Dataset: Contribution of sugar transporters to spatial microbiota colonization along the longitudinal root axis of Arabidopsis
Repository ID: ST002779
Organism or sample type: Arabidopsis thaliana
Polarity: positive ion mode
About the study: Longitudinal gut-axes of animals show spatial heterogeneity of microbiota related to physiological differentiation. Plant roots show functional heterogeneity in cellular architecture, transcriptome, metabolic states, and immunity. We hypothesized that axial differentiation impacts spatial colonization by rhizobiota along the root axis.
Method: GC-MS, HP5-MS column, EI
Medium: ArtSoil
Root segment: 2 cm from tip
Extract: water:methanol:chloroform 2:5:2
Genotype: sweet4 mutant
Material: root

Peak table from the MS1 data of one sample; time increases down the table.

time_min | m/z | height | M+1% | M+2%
5.11 | 191.1 | 1.1e4 | - | -
5.11 | 160.0 | 2.5e3 | - | -
5.13 | 66.9 | 4.3e3 | - | -
5.13 | 64.9 | 2.6e3 | - | -
5.13 | 114.0 | 2.4e3 | - | -
5.13 | 155.0 | 1.7e4 | 20 | -
5.13 | 64.0 | 1.4e4 | - | -
5.13 | 100.0 | 1.1e4 | - | -
5.13 | 99.0 | 7.0e3 | - | -
5.13 | 141.0 | 6.3e3 | - | -
5.13 | 157.0 | 6.1e3 | - | -
5.13 | 150.1 | 4.3e3 | - | -
5.13 | 102.0 | 3.7e3 | - | -
5.13 | 139.0 | 3.2e3 | - | -
5.13 | 159.0 | 1.8e3 | - | -
5.13 | 192.0 | 1.5e4 | 18 | 9
5.13 | 133.0 | 1.2e4 | - | -
5.13 | 137.0 | 1.2e4 | - | -
5.13 | 162.0 | 1.2e4 | - | -
5.13 | 94.6 | 1.2e4 | - | -
5.13 | 166.0 | 1.2e4 | 14 | 10
5.13 | 138.0 | 1.1e4 | - | -
5.13 | 208.0 | 8.6e3 | 25 | 7
5.13 | 81.0 | 7.4e3 | - | -
5.13 | 115.0 | 5.4e3 | - | -
5.13 | 111.0 | 5.0e3 | - | -
5.13 | 121.0 | 4.3e3 | - | -
5.13 | 123.0 | 2.1e3 | - | -
5.15 | 98.1 | 4.2e3 | - | -
5.17 | 89.0 | 6.3e3 | - | -
5.20 | 221.0 | 2.1e3 | 26 | -
5.23 | 173.0 | 3.6e3 | 22 | -
5.25 | 117.0 | 1.4e4 | - | -
5.25 | 133.0 | 1.4e4 | - | -
5.25 | 191.1 | 1.2e4 | 18 | 13
5.30 | 204.1 | 7.5e3 | - | -
5.30 | 189.0 | 3.4e3 | - | -
5.30 | 129.0 | 2.2e3 | - | -
5.31 | 159.1 | 1.0e4 | - | -
5.31 | 160.0 | 2.2e3 | - | -
5.32 | 120.0 | 1.5e4 | 17 | -
5.32 | 91.0 | 1.1e4 | - | -
5.32 | 136.0 | 9.8e3 | - | -
5.32 | 116.0 | 3.1e3 | - | -
5.32 | 92.0 | 2.6e3 | - | -
5.32 | 90.0 | 7.6e3 | - | -
5.32 | 97.0 | 3.6e3 | - | -
5.32 | 112.0 | 3.3e3 | - | -
5.32 | 197.9 | 2.7e3 | - | -
5.32 | 220.1 | 2.3e3 | - | -
5.35 | 157.0 | 1.7e4 | 7 | -
5.35 | 119.1 | 1.6e4 | - | -
5.35 | 104.0 | 1.3e4 | - | -
5.35 | 177.1 | 1.2e4 | 16 | -
5.35 | 123.0 | 1.2e4 | - | -
5.35 | 216.0 | 1.1e4 | 20 | 7
5.35 | 125.0 | 9.7e3 | - | -
5.35 | 156.0 | 9.2e3 | - | -
5.35 | 61.0 | 7.4e3 | - | -
5.35 | 105.0 | 6.5e3 | - | -
5.35 | 87.0 | 6.5e3 | - | -
5.35 | 96.0 | 6.4e3 | - | -
5.35 | 231.0 | 4.9e3 | 15 | 7
5.35 | 124.0 | 4.1e3 | - | -
5.35 | 111.0 | 3.4e3 | - | -
5.35 | 102.0 | 3.2e3 | - | -
5.35 | 181.0 | 3.1e3 | - | -
5.35 | 62.0 | 2.7e3 | - | -
5.35 | 117.0 | 8.1e3 | - | -
5.35 | 137.0 | 7.9e3 | 16 | -
5.35 | 114.0 | 2.2e3 | - | -
5.37 | 115.0 | 4.6e3 | - | -
5.37 | 101.0 | 3.9e3 | - | -
5.37 | 150.0 | 3.5e3 | - | -
5.37 | 133.0 | 1.4e4 | - | -
5.39 | 207.0 | 1.2e4 | 19 | 12
5.39 | 175.0 | 7.4e3 | - | -
5.39 | 249.0 | 6.4e3 | 23 | -
5.39 | 146.1 | 5.7e3 | - | -
5.39 | 251.0 | 2.6e3 | 27 | 23
5.39 | 174.0 | 2.0e3 | - | -
5.40 | 205.0 | 1.2e4 | 22 | -
5.40 | 265.0 | 1.1e4 | 27 | 21
5.40 | 262.1 | 6.8e3 | - | -
5.40 | 189.0 | 5.2e3 | - | -
5.40 | 159.1 | 5.2e3 | - | -
5.40 | 176.0 | 1.8e3 | - | -
5.40 | 160.0 | 1.3e4 | 17 | 7
5.40 | 140.0 | 2.6e3 | - | -
5.44 | 126.0 | 1.3e4 | - | -
5.44 | 216.0 | 9.3e3 | 19 | -
5.44 | 93.0 | 6.1e3 | - | -
5.46 | 89.0 | 8.2e3 | - | -
5.46 | 119.0 | 5.0e3 | - | -
5.49 | 121.0 | 2.3e3 | 15 | -
5.50 | 70.1 | 1.2e4 | - | -
5.50 | 112.1 | 2.6e3 | - | -
5.50 | 84.1 | 7.4e3 | - | -
5.50 | 142.1 | 6.2e3 | - | -
5.50 | 99.1 | 6.1e3 | - | -
5.50 | 98.1 | 5.1e3 | - | -
5.51 | 155.0 | 9.6e3 | 19 | -
5.51 | 81.0 | 9.5e3 | - | -
5.51 | 170.0 | 2.0e3 | - | -
5.51 | 235.1 | 3.1e3 | - | -
5.52 | 160.9 | 2.7e3 | - | -
5.53 | 117.0 | 9.4e3 | - | -
5.54 | 89.0 | 6.1e3 | - | -
5.56 | 128.0 | 9.1e3 | - | -
5.56 | 129.1 | 2.2e3 | - | -
5.56 | 83.0 | 2.9e3 | - | -
5.59 | 95.0 | 1.8e3 | - | -
5.61 | 144.0 | 1.8e3 | - | -
5.62 | 157.1 | 2.2e3 | 17 | -
5.62 | 176.0 | 2.1e3 | - | -
5.62 | 281.1 | 1.7e4 | 30 | 20
5.62 | 129.0 | 2.6e3 | - | -
5.63 | 265.0 | 2.5e3 | - | -
5.65 | 85.1 | 1.5e4 | - | -
5.65 | 98.1 | 4.1e3 | - | -
5.65 | 112.0 | 2.6e3 | - | -
5.65 | 99.1 | 2.4e3 | - | -
5.65 | 84.1 | 6.7e3 | - | -
5.66 | 120.0 | 1.9e3 | - | -
5.66 | 104.1 | 1.6e4 | - | -
5.66 | 89.0 | 1.6e4 | 14 | -
5.66 | 119.0 | 1.0e4 | - | -
5.69 | 146.1 | 4.7e3 | - | -
5.71 | 84.1 | 4.3e3 | - | -
5.71 | 160.0 | 2.2e3 | - | -
5.73 | 167.0 | 4.2e3 | 19 | 10
5.73 | 163.0 | 3.7e3 | 16 | 14
5.73 | 155.0 | 3.5e3 | - | -
5.73 | 220.1 | 3.0e3 | - | -
5.73 | 137.0 | 2.4e3 | - | -
5.73 | 212.0 | 2.3e3 | 23 | -
5.73 | 274.0 | 2.0e3 | - | -
5.73 | 208.0 | 1.9e3 | - | -
5.74 | 112.1 | 6.1e3 | - | -
5.74 | 70.1 | 1.3e4 | - | -
5.74 | 113.1 | 9.7e3 | - | -
5.76 | 129.0 | 4.7e3 | - | -
5.77 | 146.1 | 4.2e3 | - | -
5.79 | 99.1 | 5.7e3 | - | -
5.79 | 87.0 | 4.5e3 | - | -
5.79 | 98.1 | 4.4e3 | - | -
5.79 | 83.0 | 2.3e3 | - | -
5.80 | 116.0 | 2.1e3 | - | -
5.81 | 190.1 | 2.4e3 | - | -
5.82 | 251.0 | 3.3e3 | - | -
5.83 | 98.0 | 3.8e3 | - | -
5.84 | 151.0 | 2.2e3 | - | -
5.84 | 150.0 | 4.6e3 | - | -
5.85 | 175.0 | 4.5e3 | - | -
5.86 | 219.1 | 3.2e3 | 18 | -
5.92 | 120.0 | 2.6e3 | - | -
5.92 | 197.0 | 3.1e3 | 23 | -
5.92 | 241.0 | 3.0e3 | 19 | -
5.92 | 137.0 | 2.4e3 | - | -
5.92 | 83.0 | 2.3e3 | - | -
5.93 | 122.0 | 1.0e4 | 16 | 10
5.93 | 136.0 | 7.9e3 | - | -
5.93 | 92.0 | 2.5e3 | - | -
5.93 | 97.0 | 4.8e3 | - | -
5.93 | 95.0 | 1.9e3 | - | -
5.93 | 138.0 | 1.9e3 | - | -
5.94 | 181.0 | 4.5e3 | 21 | -
5.94 | 112.1 | 3.3e3 | - | -
5.96 | 191.0 | 8.2e3 | - | -
5.96 | 279.0 | 5.3e3 | - | -
5.96 | 192.9 | 3.2e3 | 22 | 18
5.96 | 189.0 | 2.9e3 | - | -
5.96 | 246.9 | 2.3e3 | - | -
5.96 | 191.9 | 2.1e3 | - | -
5.96 | 280.0 | 1.9e3 | - | -
5.97 | 154.0 | 3.6e3 | - | -
5.98 | 155.0 | 1.8e3 | - | -
5.98 | 113.1 | 5.5e3 | - | -
5.98 | 171.1 | 4.1e3 | 17 | 15
5.98 | 115.0 | 4.0e3 | - | -
5.98 | 97.0 | 4.0e3 | - | -
5.98 | 87.0 | 3.8e3 | - | -
6.04 | 146.1 | 3.3e3 | - | -
6.08 | 174.0 | 1.2e4 | 15 | 7
6.08 | 115.0 | 3.4e3 | - | -
6.08 | 89.0 | 2.6e3 | - | -
6.08 | 228.0 | 6.2e3 | 15 | 5
6.10 | 128.1 | 5.2e3 | - | -
6.10 | 97.1 | 4.9e3 | - | -
6.10 | 95.0 | 1.9e3 | - | -
6.10 | 96.0 | 2.4e3 | - | -
6.12 | 98.1 | 4.1e3 | - | -
6.12 | 151.0 | 7.5e3 | 14 | -
6.12 | 166.0 | 2.5e3 | 22 | -
6.13 | 70.1 | 1.3e4 | - | -
6.13 | 84.1 | 1.2e4 | - | -
6.13 | 113.1 | 9.5e3 | 12 | -
6.13 | 99.1 | 4.6e3 | - | -
6.13 | 83.1 | 2.4e3 | - | -
6.15 | 174.1 | 8.7e3 | 19 | 13
